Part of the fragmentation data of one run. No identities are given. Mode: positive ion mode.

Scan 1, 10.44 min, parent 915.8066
peakList <- data.frame(productMz = c(59.064, 587.506, 590.522, 591.532, 592.534, 593.535, 594.542, 599.501, 600.500, 601.521, 602.519, 610.867, 611.873, 612.879, 613.882, 614.516, 615.530, 616.531, 617.543, 618.547, 627.526, 628.528, 630.550, 642.541, 897.863, 898.776, 915.805),
  y = c(2, 1, 1, 1, 2, 3, 2, 1, 1, 2, 3, 6, 10, 6, 3, 1, 3, 4, 2, 4, 2, 1, 1, 1, 1, 5, 100))

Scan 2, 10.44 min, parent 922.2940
peakList <- data.frame(productMz = c(88.112, 577.510, 612.893, 614.880, 614.914, 615.886, 615.908, 616.899, 617.898, 623.483, 633.837, 649.510, 905.760, 919.344, 919.812, 922.295),
  y = c(1, 4, 1, 1, 1, 1, 1, 3, 3, 1, 1, 2, 1, 1, 1, 100))

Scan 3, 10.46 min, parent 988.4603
peakList <- data.frame(productMz = c(88.113, 89.116, 641.536, 643.558, 905.743, 906.749, 930.758, 971.803),
  y = c(82, 5, 5, 20, 10, 100, 5, 5))

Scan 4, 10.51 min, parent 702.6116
peakList <- data.frame(productMz = c(135.116, 147.113, 161.132, 175.149, 179.175, 203.175, 215.177, 217.190, 243.206, 247.244, 255.208, 257.231, 261.264, 273.260, 287.287, 299.270, 369.346, 369.372, 381.351, 383.364, 685.589, 702.611),
  y = c(2, 2, 2, 3, 2, 1, 3, 1, 2, 2, 2, 2, 1, 1, 1, 1, 8, 1, 20, 100, 7, 46))

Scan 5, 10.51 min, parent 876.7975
peakList <- data.frame(productMz = c(239.237, 247.242, 265.252, 313.274, 339.289, 549.483, 575.500, 575.677, 577.513, 578.523, 578.902, 579.091, 579.276, 579.454, 579.514, 601.608, 603.529, 605.145, 605.536, 841.756, 859.767, 873.996, 876.792),
  y = c(3, 2, 7, 2, 3, 1, 6, 3, 100, 3, 3, 5, 1, 19, 4, 2, 90, 1, 4, 1, 17, 5, 58))

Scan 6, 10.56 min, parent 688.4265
peakList <- data.frame(productMz = c(89.063, 125.098, 133.087, 177.108, 177.116, 221.141, 243.208, 369.351, 415.221, 415.241, 503.299, 503.329, 653.473, 688.418),
  y = c(6, 3, 27, 6, 9, 4, 20, 66, 3, 9, 100, 3, 7, 15))

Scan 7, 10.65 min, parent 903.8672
peakList <- data.frame(productMz = c(245.226, 263.238, 264.241, 265.253, 266.256, 339.289, 340.293, 341.305, 342.307, 574.485, 575.502, 576.505, 577.516, 578.520, 579.533, 580.536, 601.516, 602.519, 603.531, 604.534, 605.548, 606.550, 607.563, 608.565, 629.549, 630.551, 632.565, 868.778, 885.878, 886.789, 900.931),
  y = c(1, 4, 2, 3, 1, 2, 1, 2, 2, 2, 6, 11, 10, 18, 4, 7, 58, 87, 71, 100, 48, 76, 2, 5, 14, 32, 2, 6, 1, 35, 4))

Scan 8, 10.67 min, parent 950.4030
peakList <- data.frame(productMz = c(88.113, 102.128, 603.536, 605.556, 612.878, 613.886, 614.877, 614.899, 644.940, 645.943, 646.922, 646.955, 651.536, 933.780, 946.751, 950.397),
  y = c(1, 2, 2, 1, 1, 22, 1, 1, 4, 44, 1, 3, 1, 1, 1, 100))

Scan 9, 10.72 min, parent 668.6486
peakList <- data.frame(productMz = c(135.116, 136.120, 147.117, 148.121, 149.132, 161.132, 162.136, 175.149, 176.150, 203.179, 216.182, 233.227, 234.228, 243.211, 244.214, 258.229, 259.241, 260.245, 287.271, 288.275, 369.351, 370.355, 371.358),
  y = c(2, 1, 3, 2, 1, 3, 2, 1, 1, 1, 1, 1, 1, 2, 2, 1, 1, 1, 1, 1, 37, 100, 72))

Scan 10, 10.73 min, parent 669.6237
peakList <- data.frame(productMz = c(135.117, 136.122, 147.119, 148.119, 149.127, 161.133, 162.137, 163.143, 165.162, 175.145, 179.177, 190.164, 203.177, 204.185, 215.179, 216.186, 217.187, 220.216, 243.209, 244.214, 245.214, 248.245, 258.232, 259.239, 260.245, 261.247, 275.263, 288.275, 289.272, 369.351, 370.354, 371.358, 372.362, 652.606, 669.625),
  y = c(1, 1, 2, 2, 2, 1, 2, 1, 1, 1, 1, 1, 1, 1, 1, 1, 1, 1, 2, 2, 2, 1, 1, 1, 2, 1, 1, 2, 1, 27, 83, 100, 49, 2, 71))

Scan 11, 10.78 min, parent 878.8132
peakList <- data.frame(productMz = c(239.236, 247.242, 265.252, 267.268, 313.273, 341.304, 549.485, 551.501, 575.678, 577.514, 579.529, 603.614, 605.544, 607.557, 633.577, 861.785, 876.005, 878.808),
  y = c(3, 1, 4, 2, 2, 2, 2, 9, 2, 100, 97, 1, 94, 5, 1, 7, 4, 80))

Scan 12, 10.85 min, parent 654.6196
peakList <- data.frame(productMz = c(81.075, 123.118, 135.116, 147.116, 149.134, 161.131, 175.148, 179.182, 189.157, 189.167, 193.205, 203.180, 215.183, 217.194, 229.193, 243.208, 245.226, 257.230, 273.263, 285.264, 287.276, 311.286, 325.216, 355.336, 367.338, 369.350, 369.881, 381.349, 383.357, 383.367, 487.377, 637.292, 654.618),
  y = c(1, 1, 2, 3, 4, 3, 3, 1, 1, 3, 1, 3, 2, 3, 1, 6, 2, 2, 2, 2, 1, 2, 3, 1, 43, 100, 1, 7, 3, 3, 5, 2, 41))

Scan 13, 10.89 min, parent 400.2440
peakList <- data.frame(productMz = c(88.114, 102.133, 107.082, 108.099, 121.062, 149.130, 162.136, 175.154, 245.211, 383.278, 383.369, 400.243),
  y = c(100, 3, 1, 2, 1, 6, 4, 2, 6, 8, 4, 44))

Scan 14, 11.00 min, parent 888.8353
peakList <- data.frame(productMz = c(565.552, 573.486, 575.495, 577.520, 587.540, 589.550, 591.566, 593.584, 601.517, 603.534, 615.565, 617.580, 619.600, 629.553, 787.604, 853.814, 853.884, 871.803),
  y = c(12, 8, 4, 2, 17, 53, 100, 43, 21, 10, 43, 12, 3, 2, 2, 2, 2, 30))

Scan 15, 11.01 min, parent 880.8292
peakList <- data.frame(productMz = c(267.267, 495.440, 523.466, 551.498, 579.530, 580.529, 593.542, 607.561, 635.592, 663.616, 880.824),
  y = c(1, 1, 3, 6, 56, 1, 2, 33, 3, 1, 100))

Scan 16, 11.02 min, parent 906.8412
peakList <- data.frame(productMz = c(265.252, 549.484, 551.500, 577.515, 579.530, 605.545, 607.561, 633.577, 635.591, 661.607, 889.819, 903.948, 906.839),
  y = c(1, 4, 1, 22, 7, 76, 53, 24, 3, 2, 2, 1, 100))

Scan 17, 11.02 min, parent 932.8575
peakList <- data.frame(productMz = c(263.235, 265.251, 547.468, 549.483, 575.499, 577.515, 603.530, 605.545, 607.561, 631.561, 633.576, 635.592, 659.592, 661.607, 687.625, 897.828, 915.833, 929.875, 932.855),
  y = c(1, 1, 1, 2, 24, 6, 31, 14, 1, 31, 40, 34, 27, 4, 1, 1, 3, 1, 100))

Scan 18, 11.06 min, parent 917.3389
peakList <- data.frame(productMz = c(611.866, 612.882, 613.890, 614.901, 832.552, 832.565, 832.578, 914.383, 917.340),
  y = c(7, 60, 33, 1, 1, 1, 2, 1, 100))

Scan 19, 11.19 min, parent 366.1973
peakList <- data.frame(productMz = c(84.084, 88.113, 102.133, 201.044, 203.058, 204.053, 223.128, 279.094, 279.187, 282.176, 283.185, 306.151, 307.181, 324.186, 331.261, 349.292, 366.200),
  y = c(2, 70, 2, 13, 3, 3, 2, 100, 5, 1, 1, 1, 2, 2, 2, 1, 35))

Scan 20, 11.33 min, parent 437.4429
peakList <- data.frame(productMz = c(88.114, 89.120, 102.127, 123.083, 149.024, 150.027, 256.971, 262.147, 267.110, 267.149, 279.267, 294.180, 317.023, 336.152, 350.219, 350.241, 350.340, 354.147, 354.171, 377.100, 377.201, 377.241, 385.301, 391.289, 392.289, 402.286, 402.353, 419.149, 419.313, 419.359, 419.407, 420.185, 420.242, 420.313, 420.331, 437.445),
  y = c(100, 2, 6, 2, 13, 7, 7, 2, 3, 4, 2, 1, 1, 1, 7, 3, 16, 2, 2, 2, 6, 9, 3, 5, 17, 2, 3, 2, 2, 3, 2, 2, 2, 3, 1, 66))

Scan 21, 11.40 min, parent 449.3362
peakList <- data.frame(productMz = c(59.064, 84.085, 88.113, 89.118, 102.130, 225.058, 227.002, 267.050, 268.924, 328.960, 344.982, 350.347, 352.211, 365.116, 366.262, 369.310, 387.093, 388.927, 389.118, 389.144, 389.325, 414.330, 431.363, 449.342),
  y = c(45, 1, 3, 2, 6, 1, 2, 1, 1, 1, 1, 1, 1, 1, 1, 1, 2, 1, 1, 1, 3, 1, 2, 100))

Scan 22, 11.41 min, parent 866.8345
peakList <- data.frame(productMz = c(551.499, 565.548, 579.530, 593.583, 621.614, 849.821),
  y = c(6, 7, 100, 60, 3, 6))

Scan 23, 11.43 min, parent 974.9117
peakList <- data.frame(productMz = c(263.238, 561.487, 575.500, 589.518, 603.531, 673.610, 675.624, 677.641, 687.626, 701.640, 703.659, 715.655, 957.876, 974.904),
  y = c(1, 1, 10, 2, 15, 13, 8, 22, 2, 10, 1, 1, 1, 100))

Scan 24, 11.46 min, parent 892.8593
peakList <- data.frame(productMz = c(323.096, 547.465, 549.487, 551.497, 573.487, 575.373, 577.518, 579.533, 591.564, 593.583, 605.547, 607.600, 612.602, 619.598, 621.613, 647.640, 799.620, 810.654, 815.618, 827.652, 832.701, 834.589, 834.642, 845.671, 857.709, 875.704, 875.750, 875.839, 875.873, 892.858),
  y = c(2, 2, 4, 1, 3, 5, 15, 2, 12, 75, 5, 1, 1, 86, 19, 3, 2, 1, 2, 16, 1, 3, 1, 3, 14, 5, 1, 12, 1, 100))

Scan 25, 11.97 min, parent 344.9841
peakList <- data.frame(productMz = c(88.113, 89.118, 98.985, 104.993, 138.968, 165.008, 165.043, 174.991, 180.979, 181.015, 196.963, 199.022, 202.073, 222.903, 224.962, 225.009, 239.023, 240.970, 241.070, 252.003, 262.981, 263.020, 266.910, 284.957, 285.056, 287.147, 326.900, 326.946, 327.073, 327.207, 328.011, 328.081, 328.181, 328.201, 328.221, 344.986),
  y = c(8, 2, 6, 23, 3, 5, 2, 4, 6, 34, 2, 3, 2, 5, 2, 4, 3, 3, 8, 3, 89, 6, 3, 5, 8, 2, 3, 2, 4, 6, 9, 45, 2, 4, 3, 100))

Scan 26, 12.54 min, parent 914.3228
peakList <- data.frame(productMz = c(608.858, 609.861, 610.870, 611.876, 612.881, 613.882, 773.501, 829.534, 829.719, 832.580, 914.322),
  y = c(2, 21, 21, 15, 10, 3, 1, 1, 2, 7, 100))

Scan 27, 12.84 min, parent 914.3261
peakList <- data.frame(productMz = c(608.859, 609.864, 610.869, 611.876, 612.882, 613.889, 832.577, 914.320),
  y = c(2, 20, 23, 17, 9, 4, 1, 100))

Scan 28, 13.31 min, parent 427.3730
peakList <- data.frame(productMz = c(59.064, 71.087, 88.114, 89.117, 100.111, 102.129, 103.132, 107.086, 121.100, 132.135, 139.112, 149.093, 185.116, 203.124, 262.982, 263.003, 297.243, 307.126, 307.254, 315.250, 323.023, 324.326, 340.180, 340.223, 344.985, 345.225, 367.123, 367.191, 383.256, 410.218, 427.375),
  y = c(2, 2, 31, 4, 3, 18, 2, 2, 8, 2, 16, 2, 88, 7, 18, 5, 11, 2, 3, 21, 10, 8, 13, 11, 39, 9, 15, 8, 5, 2, 100))

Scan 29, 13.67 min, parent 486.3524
peakList <- data.frame(productMz = c(59.064, 88.114, 102.128, 105.028, 132.141, 149.024, 167.104, 269.107, 339.133, 343.135, 366.144, 381.982, 399.218, 399.255, 401.037, 401.080, 401.210, 401.239, 401.270, 409.217, 413.260, 414.826, 424.053, 425.953, 426.033, 426.100, 426.181, 433.227, 451.163, 451.376, 451.402, 468.269, 469.403, 469.421, 484.808, 486.355),
  y = c(4, 42, 3, 1, 3, 1, 2, 4, 2, 1, 4, 1, 1, 6, 1, 1, 1, 1, 1, 1, 3, 1, 2, 1, 3, 3, 2, 1, 1, 1, 2, 1, 1, 3, 1, 100))

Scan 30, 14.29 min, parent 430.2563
peakList <- data.frame(productMz = c(88.114, 100.113, 102.129, 129.054, 165.090, 262.979, 281.939, 311.290, 311.305, 333.299, 344.982, 345.147, 345.236, 350.320, 369.948, 369.969, 384.326, 413.302, 413.362),
  y = c(100, 4, 97, 2, 3, 10, 3, 4, 3, 8, 12, 4, 2, 4, 7, 3, 2, 11, 7))

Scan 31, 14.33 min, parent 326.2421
peakList <- data.frame(productMz = c(59.052, 84.081, 88.113, 89.118, 102.129, 107.967, 127.088, 175.133, 181.012, 183.107, 197.136, 225.089, 225.121, 225.144, 239.132, 239.153, 241.105, 242.183, 243.189, 265.917, 265.955, 265.980, 265.997, 266.150, 266.159, 267.138, 284.163, 284.202, 291.191, 308.191, 309.171, 309.228, 326.244),
  y = c(1, 2, 100, 5, 6, 6, 1, 2, 1, 2, 1, 2, 2, 2, 1, 7, 1, 2, 2, 2, 10, 2, 3, 2, 1, 2, 1, 1, 1, 1, 4, 16, 100))

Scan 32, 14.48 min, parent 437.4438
peakList <- data.frame(productMz = c(71.087, 88.113, 89.115, 102.129, 149.023, 150.028, 167.034, 210.183, 256.966, 280.163, 317.023, 350.157, 350.196, 350.217, 350.339, 354.179, 354.205, 377.145, 377.198, 377.239, 385.305, 391.286, 392.287, 402.333, 420.311, 437.446),
  y = c(1, 100, 2, 5, 17, 6, 4, 1, 10, 2, 2, 1, 3, 4, 15, 1, 1, 1, 17, 8, 1, 2, 21, 2, 2, 76))

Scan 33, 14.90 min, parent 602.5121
peakList <- data.frame(productMz = c(88.114, 89.062, 133.088, 177.113, 178.120, 212.117, 384.323, 385.324, 413.266, 415.247, 416.238, 416.256, 417.251, 427.305, 439.345, 441.380, 482.222, 515.330, 517.357, 525.211, 525.229, 537.263, 542.218, 555.253, 567.362, 567.418, 567.461, 567.497, 584.331, 585.273, 585.341, 585.420, 585.443, 585.519, 600.542, 602.510),
  y = c(47, 2, 3, 1, 1, 9, 1, 2, 2, 3, 1, 3, 11, 2, 2, 3, 1, 1, 2, 2, 2, 2, 1, 2, 3, 1, 2, 1, 2, 1, 1, 1, 2, 1, 1, 100))

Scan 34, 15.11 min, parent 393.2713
peakList <- data.frame(productMz = c(57.073, 71.087, 72.091, 88.114, 113.134, 114.137, 121.028, 122.032, 149.023, 150.026, 151.028, 167.033, 168.037, 169.038, 262.151, 263.152, 272.937, 279.162, 280.163, 281.165, 287.892, 296.915, 297.919, 310.164, 315.924, 332.953, 333.018, 376.252),
  y = c(3, 5, 2, 1, 3, 2, 2, 2, 100, 94, 60, 12, 11, 9, 2, 3, 2, 2, 7, 10, 1, 1, 1, 1, 2, 2, 3, 1))

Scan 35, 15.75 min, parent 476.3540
peakList <- data.frame(productMz = c(86.098, 88.114, 100.113, 102.128, 111.042, 133.086, 177.116, 203.092, 221.084, 235.893, 251.046, 252.052, 265.164, 295.193, 296.198, 307.107, 308.117, 310.157, 313.266, 313.279, 354.142, 356.220, 363.177, 364.174, 393.181, 393.218, 393.253, 415.259, 416.008, 416.143, 416.277, 420.234, 441.291, 441.303, 441.324, 459.278),
  y = c(29, 59, 4, 14, 7, 18, 7, 5, 6, 4, 7, 8, 7, 12, 24, 14, 5, 10, 11, 17, 6, 8, 3, 26, 5, 31, 5, 5, 9, 10, 10, 24, 9, 4, 53, 100))

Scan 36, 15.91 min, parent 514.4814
peakList <- data.frame(productMz = c(88.113, 89.060, 100.112, 102.129, 116.143, 119.086, 133.086, 327.199, 328.204, 329.206, 413.263, 454.198, 454.221, 497.356, 497.393, 497.430, 497.466, 514.481),
  y = c(87, 2, 2, 6, 3, 1, 5, 5, 14, 13, 72, 4, 2, 1, 6, 4, 2, 100))

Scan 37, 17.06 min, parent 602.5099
peakList <- data.frame(productMz = c(88.113, 133.086, 212.117, 383.310, 385.319, 416.258, 417.256, 441.380, 537.239, 555.263, 567.463, 585.419, 585.442),
  y = c(100, 5, 19, 3, 5, 12, 12, 8, 4, 3, 8, 4, 6))

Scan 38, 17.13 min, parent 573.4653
peakList <- data.frame(productMz = c(59.064, 88.113, 102.131, 355.285, 356.284, 384.317, 413.260, 415.267, 453.184, 513.185, 513.214, 513.241, 538.494, 556.412, 573.463),
  y = c(16, 2, 1, 1, 1, 1, 2, 4, 7, 2, 3, 1, 2, 2, 100))

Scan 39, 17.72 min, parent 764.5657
peakList <- data.frame(productMz = c(88.114, 102.129, 184.072, 413.262, 579.532, 617.177, 764.569),
  y = c(1, 10, 1, 2, 18, 1, 100))

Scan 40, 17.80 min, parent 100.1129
peakList <- data.frame(productMz = c(53.042, 55.058, 58.070, 83.087, 100.113),
  y = c(4, 96, 2, 73, 100))

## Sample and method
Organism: Rattus norvegicus
Sample: method: RP LC-QTOF; treatment: untrained control; time: 106 week of age; sex: Female; material: plasma; strain: low responder to training (LRT)
Data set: Metabolomics Workbench ST000759 - GNPS - Age and exercise effect on metabolomics in rats
